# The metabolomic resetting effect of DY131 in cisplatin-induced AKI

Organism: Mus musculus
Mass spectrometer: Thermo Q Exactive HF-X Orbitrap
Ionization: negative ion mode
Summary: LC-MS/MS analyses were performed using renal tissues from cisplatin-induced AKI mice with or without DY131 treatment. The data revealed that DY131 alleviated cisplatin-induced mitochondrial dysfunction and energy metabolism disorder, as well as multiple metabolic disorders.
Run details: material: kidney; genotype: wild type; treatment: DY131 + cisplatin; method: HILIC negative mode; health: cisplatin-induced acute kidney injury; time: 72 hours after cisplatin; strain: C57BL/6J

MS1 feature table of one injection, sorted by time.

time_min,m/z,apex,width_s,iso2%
4.51,88.039,1.6e5,11,-
4.51,140.034,1.1e5,9,-
4.51,402.070,2.9e4,7,-
4.51,184.061,1.9e4,8,-
4.53,619.288,1.6e5,5,-
4.53,496.268,1.3e5,5,-
4.53,152.034,7.3e4,72,-
4.53,170.045,5.1e4,8,-
4.53,146.024,5.1e4,71,-
4.53,188.092,4.2e4,5,-
4.53,308.078,3.3e4,17,-
4.53,149.944,3.3e4,12,-
4.53,250.144,2.3e4,31,-
4.53,163.024,1.9e4,10,-
4.53,159.102,1.8e4,8,-
4.53,297.243,1.8e4,11,-
4.53,362.049,1.3e4,4,-
4.53,190.036,1.1e4,8,-
4.55,86.006,1.0e5,13,-
4.55,160.910,2.4e4,29,-
4.55,239.077,1.3e4,15,-
4.56,597.304,1.4e5,4,-
4.56,482.287,4.4e4,4,-
4.56,280.236,3.3e4,12,-
4.56,363.166,3.2e4,8,-
4.56,193.008,2.1e4,7,-
4.58,258.056,5.5e4,9,-
4.58,220.082,2.3e4,8,-
4.58,219.007,2.1e4,14,-
4.59,283.077,2.7e5,7,-
4.59,256.059,1.5e5,6,-
4.59,134.864,4.6e4,8,-
4.59,145.049,2.1e4,7,-
4.59,168.102,1.7e4,9,-
4.61,129.055,7.6e4,11,-
4.61,374.991,1.8e4,10,-
4.63,571.287,1.5e5,4,-
4.63,222.098,8.9e4,5,-
4.63,218.006,8.6e4,16,-
4.63,183.015,7.6e4,5,-
4.63,242.051,1.4e4,8,-
4.63,299.006,1.4e4,11,-
4.63,248.973,1.1e4,7,-
4.64,87.019,1.9e5,7,-
4.64,285.094,6.7e4,6,-
4.64,187.097,2.9e4,9,-
4.66,203.022,5.7e4,13,-
4.66,219.977,2.1e4,11,-
4.66,215.032,1.7e4,9,-
4.67,269.212,1.8e4,5,-
4.69,282.252,3.0e4,6,-
4.69,621.334,1.9e4,8,-
4.70,132.867,7.4e4,35,-
4.70,109.051,7.1e4,25,-
4.70,136.862,2.2e4,26,-
4.70,235.181,1.9e4,9,-
4.70,295.227,1.9e4,8,-
4.72,160.060,1.0e5,7,-
4.72,134.893,8.1e4,7,-
4.72,322.060,4.2e4,6,-
4.73,324.093,5.7e4,6,-
4.73,236.971,2.4e4,19,-
4.75,112.998,8.0e4,19,-
4.75,129.018,7.4e4,7,-
4.75,469.099,4.1e4,4,-
4.75,80.964,4.0e4,5,-
4.77,125.899,2.3e5,42,-
4.77,78.958,1.6e5,4,-
4.77,185.056,1.3e5,6,-
4.77,95.951,1.1e5,4,-
4.77,127.896,8.4e4,19,-
4.77,110.024,6.5e4,36,-
4.77,191.019,5.4e4,6,-
4.77,173.986,4.5e4,5,-
4.77,100.003,4.0e4,13,-
4.77,191.979,3.6e4,5,-
4.78,150.041,1.4e5,5,-
4.78,311.169,3.7e4,15,-
4.80,206.154,5.1e4,66,-
4.81,278.088,2.5e5,8,-
4.81,288.076,1.9e5,4,-
4.81,129.678,9.8e4,4,-
4.83,212.090,1.9e5,4,-
4.83,323.218,1.2e5,4,-
4.83,129.055,8.7e4,28,-
4.83,198.089,7.6e4,4,-
4.83,86.024,4.5e4,4,-
4.83,166.050,4.0e4,19,-
4.84,208.118,2.7e5,5,-
4.84,252.145,1.2e5,4,-
4.84,327.193,1.2e5,4,-
4.84,161.045,1.0e5,105,-
4.84,264.145,4.3e4,4,-
4.84,253.217,4.1e4,47,-
4.86,160.923,1.2e5,4,-
4.86,206.911,1.0e5,4,-
4.86,256.236,7.2e4,72,-
4.86,143.070,6.7e4,54,-
4.86,178.050,6.4e4,26,-
4.86,125.034,3.7e4,16,-
4.86,100.039,3.5e4,5,-
4.86,162.055,2.7e4,38,-
4.87,185.081,3.0e4,21,-
4.89,316.116,9.0e4,5,-
4.89,190.994,6.3e4,8,-
4.90,131.993,2.4e5,9,-
4.90,120.011,1.8e5,9,-
4.90,172.060,8.2e4,29,-
4.90,78.958,6.3e4,5,-
4.90,83.024,1.8e4,11,-
4.92,86.006,4.3e4,14,-
4.92,327.181,4.0e4,16,-
4.92,250.963,3.9e4,4,-
4.92,145.007,3.7e4,5,-
4.93,127.896,7.6e4,22,-
4.93,283.077,5.5e4,5,-
4.93,371.058,2.4e4,6,-
4.93,250.145,2.4e4,18,-
4.93,205.866,2.0e4,20,-
4.95,125.899,1.9e5,22,-
4.95,219.977,3.3e4,20,-
4.96,230.102,4.3e4,8,-
4.96,169.086,1.7e4,6,-
4.98,139.025,9.7e4,6,-
4.98,233.154,2.6e4,24,-
4.98,199.169,2.1e4,17,-
4.98,293.176,2.0e4,11,-
4.99,226.083,2.2e5,7,-
4.99,288.076,1.4e5,6,-
4.99,341.083,1.1e5,18,-
4.99,197.042,4.6e4,19,-
4.99,314.064,3.5e4,13,-
4.99,241.217,1.9e4,19,-
4.99,209.045,1.3e4,15,-
5.01,132.867,5.6e4,20,-
5.01,311.077,2.6e4,13,-
5.01,227.201,2.2e4,19,-
5.01,170.045,2.1e4,14,-
5.02,244.043,4.3e4,4,-
5.04,181.047,1.8e5,5,-
5.04,203.022,8.4e4,30,-
5.04,220.995,4.3e4,19,-
5.04,149.944,3.9e4,13,-
5.04,236.971,2.8e4,21,-
5.04,219.007,2.2e4,10,-
5.04,216.830,1.2e4,9,-
5.06,234.975,5.7e4,44,-
5.06,214.002,2.3e4,8,-
5.06,265.057,1.8e4,6,-
5.06,156.000,1.8e4,7,-
5.06,211.133,1.5e4,8,-
5.06,194.081,1.4e4,8,-
5.06,207.050,1.2e4,7,-
5.07,232.118,2.2e5,5,-
5.07,299.073,1.1e5,7,-
5.07,272.062,8.2e4,14,-
5.07,174.076,8.1e4,5,-
5.07,74.024,7.5e4,9,-
5.07,147.945,7.0e4,17,-
5.07,223.056,6.6e4,7,-
5.07,144.066,5.3e4,4,-
5.07,235.973,3.7e4,43,-
5.07,318.051,3.5e4,3,-
5.07,168.102,2.5e4,6,-
5.07,167.034,1.7e4,9,-
5.09,218.006,1.3e5,17,-
5.09,142.050,1.3e5,8,-
5.09,145.049,2.5e4,11,-
5.10,374.992,3.7e4,18,-
5.10,165.055,2.4e4,15,-
5.10,359.014,2.2e4,12,-
5.10,191.978,1.4e4,13,-
5.12,254.015,5.4e4,18,-
5.12,137.023,4.5e4,40,-
5.12,134.864,3.6e4,20,-
5.12,245.992,2.6e4,7,-
5.12,186.112,1.6e4,5,-
5.13,139.025,1.1e5,6,-
5.13,174.991,9.5e4,22,-
5.13,154.036,3.4e4,15,-
5.13,245.043,3.4e4,10,-
5.13,226.996,3.1e4,16,-
5.13,225.149,1.8e4,7,-
5.15,102.018,1.8e5,8,-
5.15,146.965,1.7e5,16,-
5.17,244.066,1.3e5,5,-
5.17,297.243,2.8e4,21,-
5.17,125.034,2.6e4,6,-
5.18,219.044,6.4e4,4,-
5.18,306.033,5.2e4,7,-
5.18,91.028,2.4e4,24,-
5.18,233.154,1.9e4,7,-
5.20,369.121,8.7e4,5,-
5.20,127.014,6.0e4,72,-
5.20,137.034,4.4e4,5,-
5.20,187.097,3.0e4,4,-
5.20,212.067,2.2e4,6,-
5.20,92.024,2.1e4,11,-
5.20,267.073,1.8e4,11,-
5.21,88.003,1.6e5,19,-
5.21,144.029,1.4e5,13,-
5.21,302.072,5.8e4,4,-
5.21,229.082,3.2e4,7,-
5.21,311.169,3.1e4,7,-
5.21,190.036,3.0e4,8,-
5.21,156.066,2.5e4,5,-
5.21,295.227,2.4e4,10,-
5.21,160.910,2.3e4,8,-
5.23,122.975,1.2e5,22,-
5.23,131.034,8.5e4,4,-
5.23,71.013,4.1e4,4,-
5.23,94.029,3.7e4,66,-
5.23,96.008,3.3e4,7,-
5.24,94.979,6.8e4,21,-
5.24,359.051,6.0e4,5,-
5.24,173.081,3.7e4,12,-
5.24,191.019,3.5e4,7,-
5.26,188.055,6.9e4,14,-
5.27,346.989,1.1e5,5,-
5.29,106.980,2.6e5,4,-
5.29,81.952,2.0e5,4,-
5.29,111.946,1.6e5,4,-
5.29,80.964,7.2e4,5,-
5.30,281.996,2.3e5,6,-
5.30,999.110,1.9e5,5,-
5.30,365.085,8.4e4,8,-
5.30,78.958,6.4e4,8,-
5.30,206.010,6.2e4,7,-
5.32,152.995,6.9e4,9,-
5.33,279.232,2.0e5,165,-
5.33,281.248,1.9e5,107,-
5.33,411.984,1.9e5,8,-
5.33,178.050,7.4e4,49,-
5.33,234.975,5.0e4,10,-
5.35,364.091,5.6e4,6,-
5.35,142.050,5.3e4,15,-
5.35,203.868,2.5e4,10,-
5.36,120.037,1.2e5,42,-
5.36,102.055,9.7e4,4,-
5.36,96.959,5.5e4,5,-
5.36,214.832,2.8e4,6,-
5.38,122.975,1.7e5,6,-
5.38,275.032,1.5e5,4,-
5.38,366.108,1.4e5,6,-
5.38,210.037,7.9e4,5,-
5.38,286.023,7.0e4,5,-
5.38,192.033,6.3e4,13,-
5.38,377.099,4.8e4,6,-
5.40,143.034,1.9e5,6,-
5.40,85.028,1.4e5,12,-
5.40,182.031,9.2e4,9,-
5.40,149.044,7.6e4,6,-
5.40,127.014,7.5e4,48,-
5.40,94.979,7.2e4,15,-
5.40,71.013,7.1e4,7,-
5.40,109.039,6.4e4,23,-
5.40,94.029,5.3e4,15,-
5.40,158.909,2.8e4,7,-
5.41,105.018,1.1e5,19,-
5.41,99.007,7.2e4,14,-
5.41,114.018,6.1e4,5,-
5.41,274.060,5.0e4,5,-
5.41,137.023,4.9e4,16,-
5.41,202.025,4.5e4,13,-
5.43,302.072,7.6e4,6,-
5.43,280.236,4.9e4,9,-
5.43,191.019,4.3e4,11,-
5.43,206.154,3.8e4,14,-
5.43,207.063,2.9e4,8,-
5.43,134.864,2.5e4,7,-
5.43,290.059,1.8e4,6,-
5.44,218.006,9.0e4,18,-
5.44,208.984,7.5e4,7,-
5.44,159.029,4.6e4,6,-
5.44,132.867,4.3e4,7,-
5.44,177.039,4.0e4,10,-
5.44,288.061,3.6e4,7,-
5.44,190.036,3.6e4,8,-
5.44,341.083,2.6e4,7,-
5.44,293.176,1.5e4,7,-
5.46,150.041,1.4e5,12,-
5.46,174.991,6.7e4,14,-
5.46,102.018,5.6e4,8,-
5.46,143.070,5.1e4,5,-
5.46,96.008,4.7e4,9,-
5.46,295.227,2.3e4,8,-
5.46,226.996,2.2e4,6,-
5.46,225.149,1.6e4,5,-
5.47,196.001,1.3e5,14,-
5.47,96.968,6.3e4,9,-
5.49,146.965,2.3e5,7,-
5.49,146.045,1.0e5,4,-
5.49,315.081,7.3e4,7,-
5.49,237.091,4.8e4,12,-
5.49,254.015,4.7e4,6,-
5.49,187.097,4.1e4,11,-
5.49,359.050,3.3e4,6,-
5.49,336.024,2.7e4,5,-
5.49,223.996,1.2e4,5,-
5.50,199.968,8.5e4,5,-
5.50,167.012,2.9e4,9,-
5.52,160.910,2.5e4,7,-
5.52,193.035,1.2e4,6,-
5.53,337.044,2.1e5,4,-
5.53,131.993,7.7e4,9,-
5.53,86.024,2.9e4,7,-
5.55,109.051,1.2e5,6,-
5.55,147.945,1.1e5,11,-
5.55,85.003,1.0e5,69,-
5.55,229.082,8.5e4,17,-
5.55,103.955,3.9e4,9,-
5.57,204.936,8.8e4,6,-
5.58,202.938,2.5e5,5,-
5.58,314.980,7.0e4,11,-
5.60,604.865,2.0e5,5,-
5.60,884.759,1.6e5,5,-
5.60,312.932,1.0e5,6,-
5.60,112.998,9.2e4,37,-
5.60,139.974,4.8e4,5,-
5.61,506.888,2.4e5,5,-
5.61,688.808,2.3e5,5,-
5.61,940.803,1.8e5,4,-
5.61,942.804,1.5e5,4,-
5.61,552.896,1.4e5,4,-
5.61,132.945,1.4e5,5,-
5.61,590.830,1.2e5,6,-
5.61,980.738,1.1e5,4,-
5.63,588.834,2.5e5,5,-
5.63,786.786,2.3e5,5,-
5.63,882.763,2.0e5,5,-
5.63,410.909,1.8e5,5,-
5.63,143.969,1.2e5,8,-
5.63,187.000,8.8e4,5,-
5.64,156.450,2.7e5,7,-
5.64,392.879,1.1e5,9,-
5.64,176.034,6.5e4,5,-
5.66,294.902,9.8e4,11,-
5.67,109.051,1.5e5,3,-
5.67,179.037,1.4e5,6,-
5.67,147.945,1.3e5,3,-
5.67,102.018,4.7e4,4,-
5.67,234.975,3.1e4,11,-
5.69,242.043,6.8e4,5,-
5.69,137.023,5.0e4,18,-
5.69,142.050,4.8e4,13,-
5.69,199.968,3.8e4,4,-
5.69,154.036,3.4e4,16,-
5.69,100.003,3.1e4,27,-
5.70,116.933,2.3e5,31,-
5.70,175.984,1.3e5,12,-
5.70,253.092,9.0e4,4,-
5.70,105.018,5.5e4,29,-
5.70,127.896,4.6e4,27,-
5.70,145.049,3.5e4,15,-
5.70,125.034,3.3e4,8,-
5.70,193.071,2.8e4,3,-
5.70,104.042,2.6e4,8,-
5.72,189.087,6.6e4,3,-
5.72,252.892,2.3e4,9,-
5.72,350.869,1.9e4,11,-
5.73,199.097,5.2e4,5,-
5.73,133.013,3.8e4,25,-
5.75,165.040,6.3e4,9,-
5.75,172.957,4.9e4,5,-
5.75,131.994,4.8e4,15,-
5.75,167.012,3.8e4,8,-
5.75,202.025,3.0e4,24,-
5.75,140.045,1.8e4,7,-
5.76,132.867,3.7e4,7,-
5.76,191.019,2.3e4,12,-
5.76,334.838,2.0e4,10,-
5.78,162.939,7.3e4,13,-
5.78,211.081,1.9e4,6,-
5.78,183.973,1.6e4,7,-
5.80,96.968,3.1e4,26,-
5.80,203.022,3.0e4,24,-
5.80,253.217,2.5e4,23,-
5.80,236.860,2.2e4,11,-
5.81,179.055,1.0e5,8,-
5.81,308.044,1.4e4,23,-
5.83,125.017,1.7e5,3,-
5.84,235.981,2.8e4,7,-
5.84,199.968,2.3e4,13,-
5.84,172.097,1.5e4,15,-
5.86,174.991,6.6e4,29,-
5.86,280.236,3.3e4,29,-
5.86,282.251,2.9e4,28,-
5.86,169.086,2.2e4,7,-
5.86,164.034,2.2e4,9,-
5.88,171.102,1.8e5,7,-
5.88,167.020,1.5e5,5,-
5.88,125.899,1.2e5,28,-
5.88,419.064,9.1e4,6,-
5.88,255.110,4.8e4,6,-
5.89,99.007,1.8e5,6,-
5.89,418.067,2.4e4,7,-
5.89,272.161,2.3e4,10,-
5.89,220.007,1.9e4,16,-
5.89,212.834,1.1e4,13,-
5.91,144.065,3.8e4,27,-
